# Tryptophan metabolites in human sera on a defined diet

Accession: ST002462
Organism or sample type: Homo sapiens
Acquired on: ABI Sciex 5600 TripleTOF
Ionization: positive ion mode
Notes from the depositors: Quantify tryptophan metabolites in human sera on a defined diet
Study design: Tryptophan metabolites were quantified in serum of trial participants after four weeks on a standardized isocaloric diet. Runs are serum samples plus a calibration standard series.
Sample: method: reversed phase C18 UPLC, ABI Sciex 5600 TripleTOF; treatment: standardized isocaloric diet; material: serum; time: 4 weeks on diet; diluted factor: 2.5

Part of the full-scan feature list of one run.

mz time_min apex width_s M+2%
403.407 18.75 5.1e1 18 -
471.399 18.78 7.6e1 14 -
275.194 18.78 7.6e1 39 -
394.344 18.78 4.8e1 18 -
92.043 18.78 4.7e1 18 -
263.266 18.82 8.1e2 16 -
478.385 18.82 6.8e2 25 -
357.845 18.82 5.7e2 37 -
431.438 18.82 3.9e2 57 -
339.222 18.82 3.4e2 16 -
350.335 18.82 3.3e2 34 -
415.321 18.82 3.2e2 16 -
429.423 18.82 3.1e2 57 -
319.231 18.82 2.7e2 14 -
449.415 18.82 2.6e2 23 -
371.143 18.82 2.3e2 9 -
321.246 18.82 2.2e2 21 -
359.337 18.82 2.0e2 9 -
341.132 18.82 1.9e2 60 -
411.311 18.82 1.8e2 30 -
412.356 18.82 1.5e2 9 -
251.227 18.82 1.5e2 14 -
277.248 18.82 1.4e2 18 -
300.176 18.82 1.3e2 23 -
393.256 18.82 1.2e2 28 -
301.176 18.82 1.2e2 28 -
295.263 18.82 1.2e2 18 -
493.443 18.82 1.2e2 9 -
341.311 18.82 1.2e2 25 -
407.401 18.82 1.1e2 18 -
310.345 18.82 1.1e2 16 -
475.435 18.82 1.1e2 18 -
429.291 18.82 1.0e2 14 -
395.436 18.82 9.8e1 23 -
405.377 18.82 9.7e1 21 -
385.221 18.82 9.4e1 34 -
355.151 18.82 6.7e1 57 -
340.388 18.82 5.1e1 14 -
371.360 18.86 8.5e2 97 -
400.319 18.86 4.6e2 34 -
108.090 18.86 4.1e2 74 -
254.240 18.86 2.5e2 9 -
299.328 18.86 2.5e2 37 -
219.198 18.86 1.5e2 39 -
167.087 18.86 1.4e2 80 -
392.827 18.86 1.2e2 41 -
165.106 18.86 1.1e2 71 -
237.210 18.86 1.0e2 16 -
349.327 18.86 7.9e1 28 -
237.135 18.86 7.2e1 16 -
278.241 18.86 6.9e1 28 -
319.321 18.86 6.2e1 23 -
366.184 18.86 5.8e1 11 -
57.056 18.86 5.5e1 28 -
226.975 18.86 5.3e1 14 -
217.128 18.90 2.6e2 30 -
430.429 18.90 2.4e2 16 -
150.142 18.90 1.9e2 94 -
436.393 18.90 1.7e2 28 -
386.303 18.90 1.1e2 18 -
383.338 18.90 1.1e2 28 -
421.274 18.90 9.3e1 18 -
265.281 18.90 8.3e1 30 -
284.324 18.90 7.9e1 16 -
372.308 18.90 7.6e1 12 -
432.345 18.90 7.0e1 18 -
188.073 18.90 7.0e1 99 -
240.222 18.90 5.9e1 25 -
258.126 18.90 5.7e1 16 -
237.175 18.90 5.7e1 23 -
229.167 18.90 5.4e1 28 -
196.124 18.90 5.3e1 14 -
280.266 18.90 5.0e1 23 -
268.133 18.90 4.9e1 18 -
390.823 18.90 3.9e1 30 -
391.825 18.94 2.0e2 30 -
437.408 18.94 1.4e2 14 -
487.399 18.94 8.4e1 18 -
213.134 18.94 8.0e1 23 -
317.260 18.94 7.7e1 25 -
435.397 18.94 5.4e1 16 -
410.811 18.98 3.8e2 32 -
338.204 18.98 1.1e2 23 -
352.327 18.98 9.1e1 18 -
397.799 18.98 8.4e1 41 -
405.840 18.98 8.3e1 21 -
423.309 18.98 7.8e1 21 -
396.378 18.98 6.9e1 21 -
399.817 19.01 8.5e2 30 -
411.819 19.01 5.4e2 34 -
409.804 19.01 2.7e2 28 -
398.810 19.01 2.2e2 30 -
355.329 19.01 9.6e1 23 -
386.366 19.01 7.8e1 28 -
420.807 19.01 7.1e1 18 -
197.173 19.01 6.6e1 16 -
431.435 19.05 8.3e2 14 -
406.340 19.05 6.6e2 11 -
362.344 19.05 5.7e2 14 -
368.357 19.05 3.6e2 16 -
222.205 19.05 3.2e2 14 -
249.196 19.05 1.9e2 14 -
399.309 19.05 1.9e2 28 -
404.835 19.05 1.7e2 28 -
386.808 19.05 1.6e2 14 -
147.130 19.05 9.6e1 44 -
423.819 19.05 8.7e1 25 -
206.174 19.05 7.9e1 9 -
221.198 19.09 7.6e2 14 -
193.178 19.09 7.5e2 14 -
351.325 19.09 7.3e2 18 -
198.205 19.09 7.1e2 11 -
266.202 19.09 5.6e2 16 -
175.165 19.09 4.0e2 11 -
163.164 19.09 3.4e2 16 -
424.331 19.09 2.4e2 9 -
379.790 19.09 2.2e2 18 -
181.176 19.09 2.0e2 16 -
214.202 19.09 2.0e2 18 -
95.093 19.09 2.0e2 11 -
296.327 19.09 1.7e2 18 -
220.192 19.09 1.7e2 9 -
109.111 19.09 1.5e2 11 -
313.183 19.09 1.4e2 18 -
312.182 19.09 1.3e2 18 -
385.800 19.09 1.2e2 23 -
308.330 19.09 1.2e2 11 -
149.147 19.09 1.2e2 16 -
125.105 19.09 1.1e2 32 -
131.096 19.09 9.6e1 11 -
107.094 19.09 8.5e1 16 -
123.127 19.09 8.0e1 14 -
111.089 19.09 7.9e1 18 -
412.353 19.09 7.5e1 16 -
341.738 19.09 7.3e1 23 -
436.828 19.09 6.6e1 14 -
212.663 19.09 6.3e1 9 -
119.098 19.09 5.6e1 32 -
404.329 19.09 5.3e1 23 -
149.108 19.09 5.1e1 28 -
253.244 19.09 4.9e1 18 -
137.108 19.09 4.6e1 28 -
100.083 19.09 4.4e1 16 -
56.015 19.09 4.2e1 48 -
109.074 19.09 4.1e1 16 -
445.372 19.13 3.9e2 14 -
242.202 19.13 1.4e2 12 -
257.295 19.13 9.0e1 9 -
273.197 19.13 8.5e1 16 -
133.113 19.13 7.0e1 23 -
363.811 19.13 6.5e1 14 -
489.422 19.13 6.0e1 16 -
269.277 19.13 4.2e1 12 -
126.972 19.17 1.6e2 41 -
141.105 19.17 6.3e1 14 -
320.233 19.17 5.9e1 25 -
262.282 19.21 6.9e2 18 -
379.289 19.21 5.2e2 23 -
424.827 19.21 4.1e2 37 -
362.313 19.21 3.8e2 23 -
305.191 19.21 3.7e2 21 -
380.289 19.21 3.5e2 30 -
378.286 19.21 3.4e2 11 -
314.284 19.21 2.9e2 12 -
413.829 19.21 2.6e2 37 -
385.325 19.21 2.5e2 30 -
479.389 19.21 2.1e2 32 -
377.784 19.21 2.1e2 23 -
218.133 19.21 2.0e2 14 -
223.191 19.21 1.8e2 30 -
428.344 19.21 1.7e2 12 -
350.839 19.21 1.6e2 16 -
355.151 19.21 1.3e2 21 -
185.097 19.21 1.3e2 44 -
463.382 19.21 9.8e1 23 -
215.148 19.21 7.8e1 74 -
179.123 19.21 7.6e1 37 -
200.092 19.21 6.5e1 14 -
139.087 19.21 5.8e1 14 -
195.142 19.24 4.3e1 21 -
220.204 19.32 7.3e1 23 -
336.166 19.32 6.0e1 18 -
155.122 19.32 4.7e1 32 -
83.055 19.32 4.5e1 30 -
135.090 19.32 4.0e1 14 -
361.315 19.32 3.9e1 16 -
194.137 19.36 1.4e2 16 -
279.126 19.36 1.4e2 14 -
341.136 19.36 1.2e2 30 -
145.049 19.36 9.0e1 21 -
182.005 19.36 5.4e1 30 -
106.013 19.36 4.2e1 14 -
144.996 19.40 4.8e1 44 -
88.020 19.40 3.9e1 39 -
335.164 19.44 5.2e2 14 -
279.188 19.44 4.6e2 9 -
132.015 19.44 2.8e2 23 -
94.074 19.44 2.2e2 12 -
129.077 19.44 1.9e2 12 -
140.082 19.44 1.8e2 21 -
